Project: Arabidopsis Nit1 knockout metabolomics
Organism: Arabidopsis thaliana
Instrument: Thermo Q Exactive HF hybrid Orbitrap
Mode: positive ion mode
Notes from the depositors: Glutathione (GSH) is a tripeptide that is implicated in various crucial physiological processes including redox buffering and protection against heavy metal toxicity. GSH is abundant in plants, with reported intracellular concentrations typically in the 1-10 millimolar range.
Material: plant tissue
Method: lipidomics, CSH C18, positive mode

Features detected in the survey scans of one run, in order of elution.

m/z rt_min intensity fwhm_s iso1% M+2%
149.0236 5.35 2.5e7 22 - -
734.5711 5.35 1.5e7 4 43 12
915.6030 5.38 2.4e7 3 51 17
910.6479 5.38 1.7e7 3 48 17
611.5560 5.39 8.5e6 4 49 11
637.4811 5.41 1.3e7 3 41 12
632.5258 5.42 7.5e7 3 43 10
782.5678 5.43 6.9e6 3 47 -
784.5480 5.43 6.2e6 4 51 12
760.5866 5.44 5.3e8 3 47 12
579.5354 5.44 4.1e7 3 37 8
936.6630 5.44 3.5e7 3 56 17
768.5756 5.44 2.5e7 3 43 11
941.6185 5.44 9.4e6 6 52 18
730.5392 5.44 8.4e6 3 42 10
751.5498 5.44 7.8e6 3 38 11
772.5941 5.45 8.8e7 4 47 14
575.5040 5.45 5.8e6 4 41 -
313.2740 5.46 9.6e6 4 21 3
777.5497 5.49 3.8e7 4 46 11
149.0236 5.49 2.8e7 9 - -
512.4833 5.49 5.8e6 2 33 7
1194.8195 5.49 5.8e6 3 71 30
803.5657 5.53 1.2e7 3 49 15
798.6099 5.53 1.2e7 4 50 -
907.5235 5.54 3.9e7 3 74 40
494.5666 5.55 5.1e7 3 38 6
786.6023 5.59 4.5e8 4 50 13
808.5836 5.59 1.7e7 4 50 13
718.5392 5.61 1.7e7 3 42 11
962.6788 5.61 1.3e7 3 53 18
149.0235 5.62 2.5e7 2 - -
812.6174 5.62 1.8e7 3 55 15
967.6341 5.62 1.6e7 3 60 19
798.6099 5.65 9.4e6 4 51 13
149.0236 5.68 2.9e7 3 9 -
803.5655 5.68 1.8e7 4 49 13
800.6560 5.68 8.6e6 4 55 18
749.6243 5.73 1.6e7 4 62 17
789.6168 5.73 8.4e6 4 63 19
784.6616 5.75 3.2e7 4 59 17
744.5555 5.76 4.6e7 3 44 12
774.6022 5.76 6.8e6 3 50 12
812.6181 5.78 9.5e6 3 55 18
149.0236 5.82 2.3e7 16 - -
613.4809 5.84 3.8e7 4 43 9
608.5258 5.85 1.0e8 3 41 9
634.5414 5.86 2.5e7 3 43 -
636.5565 5.86 5.5e6 3 - -
639.4967 5.87 8.4e6 3 43 9
663.4547 5.89 2.2e8 3 47 12
680.4814 5.89 1.0e8 3 47 11
750.5594 5.89 5.2e7 4 52 14
708.5134 5.89 2.4e7 3 47 11
552.5358 5.89 2.1e7 3 40 8
764.5750 5.89 1.9e7 4 60 15
534.5251 5.89 7.1e6 3 43 7
685.4366 5.91 1.1e7 3 - -
774.6104 5.95 2.8e7 3 46 12
779.5656 5.97 3.6e7 4 49 13
943.6344 6.01 1.1e7 4 52 18
749.6244 6.01 1.1e7 3 56 17
550.6295 6.03 2.0e7 4 46 9
788.6176 6.08 4.6e7 3 52 15
842.6730 6.08 4.0e7 6 53 16
816.6572 6.08 2.4e7 4 52 16
784.6615 6.08 1.6e7 3 58 18
864.6549 6.08 1.3e7 5 55 15
838.6392 6.08 7.8e6 5 48 16
680.6210 6.08 6.1e6 6 49 12
186.0584 6.11 1.3e7 59 - -
805.5813 6.11 7.6e6 3 49 15
149.0236 6.12 2.3e7 4 - -
885.5543 6.13 3.7e7 3 63 22
748.6611 6.15 7.1e6 9 - -
893.5443 6.19 7.8e8 4 72 40
892.5373 6.19 7.5e7 4 - -
223.3819 6.19 8.3e6 4 39 -
223.6323 6.19 6.1e6 4 18 -
980.6482 6.19 5.8e6 4 66 43
768.5784 6.20 1.4e7 4 53 18
522.5979 6.22 9.8e6 5 48 8
679.6190 6.27 3.3e7 5 54 15
733.6701 6.28 7.4e6 5 27 -
749.6237 6.28 6.8e6 4 53 17
697.6295 6.30 2.2e7 4 58 14
885.5541 6.30 1.4e7 2 59 18
732.6668 6.30 1.3e7 5 - -
737.6221 6.30 1.1e7 3 55 17
610.5416 6.31 1.5e8 3 42 9
615.4967 6.31 4.8e7 4 40 9
149.0236 6.31 2.7e7 9 - -
784.6615 6.31 2.5e7 3 57 17
575.5041 6.31 8.5e6 3 40 8
638.5735 6.31 7.2e6 4 43 10
636.5568 6.38 6.7e6 4 42 -
149.0236 6.39 2.3e7 4 - -
772.5864 6.41 5.8e6 4 50 12
442.4049 6.44 7.4e6 3 33 5
149.0236 6.45 2.8e7 3 - -
545.5091 6.45 5.9e6 3 46 10
580.5461 6.46 2.2e7 5 45 9
565.5675 6.46 7.3e6 4 44 10
915.5257 6.46 5.6e6 5 73 40
893.5440 6.49 7.3e7 4 75 40
636.5573 6.53 8.8e6 4 46 11
149.0236 6.56 2.7e7 7 - -
679.6192 6.56 8.5e6 5 - -
149.0236 6.60 3.1e7 10 - -
680.6213 6.60 1.1e7 5 41 9
569.4357 6.60 6.9e6 6 45 10
748.6614 6.60 5.9e6 2 52 14
545.5091 6.63 1.2e7 4 45 10
789.6168 6.68 1.7e7 4 57 18
784.6618 6.69 5.6e7 4 60 18
749.6245 6.69 4.7e7 3 58 18
679.6192 6.70 6.7e6 4 - -
548.5048 6.73 5.7e7 4 39 8
844.6889 6.75 3.6e7 5 56 16
866.6707 6.75 1.6e7 7 56 17
149.0236 6.83 2.5e7 5 - -
872.6382 6.86 8.4e6 5 52 15
149.0236 6.94 2.6e7 3 - -
149.0236 6.99 2.8e7 3 - -
638.5729 6.99 1.1e7 3 44 11
643.5283 6.99 9.3e6 3 41 10
301.1414 6.99 6.6e6 26 16 -
149.0236 7.05 2.6e7 8 - -
800.6176 7.06 1.1e7 4 51 14
816.7243 7.06 7.0e6 6 59 16
784.6611 7.11 8.8e6 4 59 17
130.1592 7.13 1.9e7 125 - -
798.6409 7.13 6.5e6 5 59 15
747.6816 7.14 1.3e7 4 59 17
593.5989 7.14 7.1e6 4 43 10
805.6847 7.14 7.0e6 4 64 23
765.6921 7.15 6.9e6 4 59 19
800.7293 7.15 6.1e6 4 59 19
149.0236 7.17 2.6e7 2 - -
782.6459 7.22 1.8e7 3 58 -
747.6091 7.22 1.5e7 3 57 19
787.6013 7.22 6.2e6 3 59 -
871.5754 7.27 1.2e9 6 62 20
217.8898 7.27 1.3e7 6 19 -
826.6340 7.27 9.7e6 5 52 -
218.1403 7.27 8.5e6 6 - -
217.8966 7.27 7.9e6 6 19 -
682.6355 7.30 2.0e7 3 49 11
893.5563 7.30 1.5e7 7 62 18
787.6012 7.36 5.7e6 5 51 16
508.5459 7.38 9.0e6 4 36 8
894.7013 7.39 9.0e6 3 55 17
872.7188 7.40 3.9e7 3 53 16
782.6458 7.40 1.3e7 11 - -
747.6089 7.40 1.2e7 5 59 20
814.6721 7.40 1.0e7 4 64 20
710.6669 7.40 6.3e6 3 43 11
832.2421 7.41 8.3e7 4 79 68
854.6884 7.41 3.2e7 4 62 20
579.5354 7.43 1.7e7 4 37 8
630.5982 7.43 9.6e6 4 - -
871.5748 7.45 4.3e8 4 63 20
614.5734 7.45 3.3e7 4 35 8
893.5563 7.45 1.3e7 6 58 20
619.5280 7.45 1.0e7 5 41 8
648.6088 7.45 1.8e8 4 51 12
613.5715 7.45 2.2e7 4 - -
784.6591 7.48 6.7e6 5 51 18
783.6493 7.50 7.0e6 10 - -
620.5777 7.54 5.7e6 3 46 11
149.0236 7.54 3.2e7 24 - -
666.6409 7.56 1.0e7 3 50 10
149.0236 7.61 3.5e7 3 - -
301.1415 7.61 7.7e6 9 15 -
732.6670 7.67 7.3e6 4 58 17
828.6494 7.68 3.3e7 4 52 16
768.6671 7.69 2.1e8 4 59 17
751.6401 7.69 8.9e6 4 59 17
773.6217 7.71 1.7e7 4 58 16
649.6124 7.72 5.3e7 4 25 5
613.5718 7.72 9.5e6 4 - -
648.6092 7.75 1.1e8 4 - -
149.0236 7.79 3.2e7 11 - -
149.0236 7.85 2.8e7 2 - -
856.7044 7.87 2.3e7 3 59 17
668.6566 7.87 1.3e7 3 48 12
861.6595 7.87 7.3e6 4 - -
149.0236 7.89 3.0e7 3 - -
906.2614 7.93 2.1e8 3 90 82
149.0236 7.95 3.0e7 4 - -
301.1414 7.97 6.8e6 8 17 -
149.0236 7.99 3.0e7 2 - -
149.0236 8.03 3.7e7 6 - -
536.5774 8.03 1.3e7 3 37 7
814.6723 8.07 3.1e7 3 64 18
642.6043 8.08 1.0e8 3 43 10
607.5668 8.08 6.1e7 3 44 10
647.5595 8.08 3.4e7 5 42 10
341.3055 8.08 9.8e6 3 23 3
818.6881 8.08 6.8e6 3 56 16
